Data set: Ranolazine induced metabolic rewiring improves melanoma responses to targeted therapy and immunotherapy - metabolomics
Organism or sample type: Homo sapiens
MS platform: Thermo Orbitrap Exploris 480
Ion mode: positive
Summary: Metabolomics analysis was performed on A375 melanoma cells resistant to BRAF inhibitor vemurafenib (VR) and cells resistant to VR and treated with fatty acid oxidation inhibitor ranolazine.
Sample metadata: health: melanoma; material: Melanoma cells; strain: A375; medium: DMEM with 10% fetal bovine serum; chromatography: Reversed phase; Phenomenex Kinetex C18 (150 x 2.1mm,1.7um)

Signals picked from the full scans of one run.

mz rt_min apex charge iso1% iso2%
177.113 2.79 1.2e5 - - -
194.140 2.79 1.1e5 - - -
100.039 2.79 1.1e5 - - -
181.145 2.79 9.8e4 - - -
179.129 2.79 9.4e4 - - -
284.295 2.79 9.1e4 - - -
150.103 2.79 8.5e4 - - -
180.124 2.79 8.3e4 - - -
108.056 2.79 7.9e4 - - -
137.082 2.79 7.3e4 - - -
175.098 2.79 7.0e4 - - -
208.156 2.79 6.1e4 - - -
166.134 2.79 5.4e4 - - -
86.060 2.79 5.0e4 - - -
171.160 2.79 5.0e4 - - -
183.988 2.79 4.9e4 - - -
181.108 2.79 4.7e4 - - -
86.097 2.79 4.7e4 - - -
165.077 2.79 4.6e4 - - -
90.055 2.79 4.6e4 - - -
269.211 2.79 4.4e4 - - -
139.123 2.79 4.2e4 - - -
173.137 2.79 3.8e4 - - -
399.308 2.80 8.8e5 1 24 -
487.361 2.80 3.5e5 1 30 -
526.431 2.80 3.2e5 1 31 -
377.326 2.80 3.2e5 1 24 -
74.096 2.80 3.2e5 - - -
247.167 2.80 2.6e5 1 13 -
790.539 2.80 2.4e5 1 51 -
704.452 2.80 1.8e5 1 48 -
663.366 2.80 1.4e5 1 44 -
227.410 2.80 1.2e5 - - -
685.436 2.80 1.2e5 1 52 -
531.387 2.80 1.2e5 1 41 -
283.282 2.80 1.1e5 - - -
381.131 2.80 1.0e5 - - -
326.378 2.80 8.2e4 - - -
740.557 2.80 7.4e4 1 49 -
213.619 2.80 7.0e4 - - -
714.214 2.80 6.4e4 1 62 -
684.203 2.80 6.2e4 - - -
479.325 2.80 5.9e4 - - -
797.587 2.80 4.9e4 - - -
441.189 2.80 4.7e4 - - -
422.384 2.80 4.3e4 - - -
226.217 2.80 4.0e4 - - -
326.305 2.80 3.9e4 - - -
692.559 2.80 3.8e4 - - -
234.132 2.80 8.7e5 2 19 -
299.110 2.80 7.9e5 1 13 -
647.392 2.80 6.6e5 1 45 10
642.437 2.80 6.4e5 1 44 12
331.284 2.80 5.1e5 1 19 -
254.645 2.80 3.3e5 2 36 -
313.274 2.80 3.2e5 1 14 -
188.000 2.80 2.2e5 - - -
195.123 2.80 1.2e5 - - -
358.244 2.80 1.1e5 2 52 -
235.132 2.80 1.1e5 - - -
572.895 2.80 1.0e5 2 75 -
88.112 2.80 8.6e4 - - -
239.237 2.80 7.9e4 - - -
255.645 2.80 7.5e4 - - -
833.587 2.80 7.1e4 - - -
668.452 2.80 6.8e4 1 67 -
421.352 2.80 6.3e4 - - -
229.141 2.80 5.5e4 - - -
585.902 2.80 5.5e4 - - -
256.643 2.80 4.8e4 - - -
226.951 2.80 4.7e4 - - -
236.130 2.80 4.7e4 - - -
858.598 2.80 4.5e4 - - -
503.335 2.80 4.3e4 - - -
233.134 2.80 4.2e4 - - -
425.287 2.81 7.6e4 - - -
355.282 2.81 5.2e5 1 20 -
351.330 2.81 1.2e5 - - -
558.343 2.81 8.8e4 - - -
563.298 2.81 8.6e4 - - -
311.256 2.81 5.7e4 - - -
420.332 2.81 5.1e4 - - -
99.014 2.82 7.2e4 - - -
396.359 2.82 3.9e4 - - -
175.131 2.83 4.0e4 - - -
102.128 2.83 1.8e5 - - -
112.112 2.83 1.4e5 - - -
90.008 2.83 9.5e4 - - -
170.093 2.84 3.9e4 - - -
350.327 2.84 6.1e5 - - -
333.300 2.84 1.3e5 - - -
183.988 2.84 5.0e4 - - -
123.079 2.85 7.5e5 - - -
128.118 2.85 7.3e5 - - -
126.103 2.85 5.7e5 - - -
97.076 2.85 5.1e5 - - -
450.379 2.85 4.2e5 1 23 -
95.061 2.85 3.7e5 - - -
122.071 2.85 3.5e5 - - -
101.071 2.85 3.4e5 - - -
113.107 2.85 2.5e5 - - -
96.068 2.85 2.3e5 - - -
70.065 2.85 2.1e5 - - -
136.087 2.85 1.9e5 - - -
138.103 2.85 1.9e5 - - -
149.082 2.85 1.8e5 - - -
100.063 2.85 1.5e5 - - -
125.071 2.85 1.4e5 - - -
101.107 2.85 1.3e5 - - -
554.176 2.85 1.2e5 1 36 -
135.079 2.85 1.2e5 - - -
121.064 2.85 1.2e5 - - -
100.059 2.85 1.1e5 - - -
129.066 2.85 1.0e5 - - -
125.107 2.85 9.9e4 - - -
138.066 2.85 9.4e4 - - -
142.134 2.85 7.6e4 - - -
149.095 2.85 6.3e4 - - -
141.066 2.85 4.9e4 - - -
177.077 2.85 4.5e4 - - -
171.160 2.85 3.9e4 - - -
163.098 2.85 6.7e5 1 8 -
110.071 2.85 5.4e5 - - -
179.093 2.85 3.4e5 - - -
98.071 2.85 3.1e5 - - -
161.082 2.85 2.3e5 - - -
125.090 2.85 2.0e5 - - -
114.074 2.85 1.8e5 - - -
151.098 2.85 1.6e5 - - -
131.082 2.85 1.5e5 - - -
96.056 2.85 1.4e5 - - -
202.109 2.85 1.4e5 - - -
160.074 2.85 1.4e5 - - -
175.098 2.85 1.3e5 - - -
107.061 2.85 1.3e5 - - -
76.039 2.85 1.3e5 - - -
167.093 2.85 1.3e5 - - -
148.087 2.85 1.0e5 - - -
115.050 2.85 1.0e5 - - -
200.093 2.85 9.1e4 - - -
152.082 2.85 7.8e4 - - -
120.056 2.85 7.7e4 - - -
103.087 2.85 7.3e4 - - -
174.090 2.85 7.3e4 - - -
190.109 2.85 6.5e4 - - -
188.093 2.85 6.1e4 - - -
162.090 2.85 5.5e4 - - -
181.108 2.85 4.3e4 - - -
647.392 2.86 1.9e5 - - -
451.340 2.86 7.2e4 - - -
455.334 2.86 6.9e4 - - -
233.134 2.86 5.5e4 - - -
359.247 2.87 1.1e5 2 33 -
255.147 2.87 7.4e4 - - -
256.643 2.87 5.0e4 - - -
523.382 2.88 4.7e5 - - -
378.757 2.88 2.9e5 - - -
736.577 2.88 1.2e5 1 20 -
255.645 2.88 1.0e5 - - -
835.604 2.88 4.5e4 - - -
357.746 2.88 4.3e4 - - -
749.590 2.88 4.1e4 - - -
732.590 2.88 3.9e4 - - -
348.311 2.88 7.4e4 - - -
688.521 2.88 7.2e4 2 75 -
425.338 2.88 4.4e4 - - -
683.544 2.89 3.8e5 1 43 -
748.528 2.89 3.8e5 1 50 -
523.884 2.89 3.5e5 2 41 -
239.237 2.89 2.5e5 1 17 -
781.556 2.89 2.2e5 - - -
718.575 2.89 2.0e5 - - -
795.573 2.89 1.8e5 2 57 -
769.556 2.89 1.6e5 - - -
379.259 2.89 1.5e5 2 27 -
783.069 2.89 1.3e5 - - -
706.539 2.89 1.2e5 - - -
775.605 2.89 1.2e5 - - -
774.544 2.89 1.2e5 - - -
766.573 2.89 1.1e5 - - -
357.246 2.89 8.7e4 - - -
795.069 2.89 7.9e4 - - -
782.061 2.89 7.5e4 - - -
770.061 2.89 7.1e4 - - -
716.559 2.89 6.6e4 - - -
798.602 2.89 6.3e4 1 43 -
84.286 2.89 5.9e4 - - -
87.512 2.89 5.6e4 - - -
692.559 2.89 5.4e4 1 48 -
770.606 2.89 5.4e4 1 61 -
760.540 2.89 5.4e4 - - -
81.619 2.89 5.0e4 - - -
739.036 2.89 5.0e4 - - -
800.617 2.89 4.9e4 1 47 -
742.575 2.89 4.9e4 - - -
236.130 2.89 4.4e4 - - -
804.554 2.89 4.4e4 1 64 -
776.061 2.89 4.3e4 - - -
723.516 2.89 4.2e4 - - -
808.077 2.89 4.0e4 1 68 -
